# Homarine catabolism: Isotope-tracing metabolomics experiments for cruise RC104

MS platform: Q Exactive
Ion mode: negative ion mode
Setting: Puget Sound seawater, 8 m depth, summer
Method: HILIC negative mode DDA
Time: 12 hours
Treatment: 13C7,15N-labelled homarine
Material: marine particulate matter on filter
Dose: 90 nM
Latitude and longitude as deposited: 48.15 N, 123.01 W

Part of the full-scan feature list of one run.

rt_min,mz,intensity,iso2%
23.94,102.9874,4.1e4,-
23.94,151.0695,3.8e4,-
23.94,152.0342,3.8e4,-
23.94,211.0830,2.7e4,-
23.94,274.0945,2.5e4,-
23.95,122.0711,4.8e4,-
23.95,96.9761,4.3e4,-
23.95,169.0510,3.5e4,-
23.95,204.0771,3.1e4,-
23.95,155.0087,2.8e4,-
23.95,158.0557,2.5e4,-
23.97,212.0175,3.3e4,-
23.97,185.0824,2.9e4,-
23.97,139.0331,2.8e4,-
23.99,131.0449,7.4e4,-
23.99,99.9877,4.1e4,-
23.99,230.1041,2.7e4,-
23.99,192.0600,2.1e4,-
24.00,106.0157,7.5e4,-
24.00,262.0943,3.0e4,-
24.02,89.9795,8.3e4,-
24.02,61.0029,2.9e4,-
24.04,147.0382,3.8e4,-
24.04,211.9118,3.7e4,-
24.04,103.0387,2.2e4,-
24.06,164.0819,7.1e4,-
24.06,199.0618,6.4e4,-
24.06,117.0445,6.1e4,-
24.06,106.0478,5.5e4,-
24.06,184.0355,4.9e4,-
24.06,201.0411,4.5e4,-
24.06,148.1121,4.2e4,-
24.06,137.0708,4.1e4,-
24.06,140.0535,4.0e4,-
24.06,67.0006,3.9e4,-
24.06,229.0838,3.7e4,-
24.06,124.0585,3.6e4,-
24.06,106.0034,3.6e4,-
24.06,222.0626,3.3e4,-
24.06,156.0291,2.6e4,-
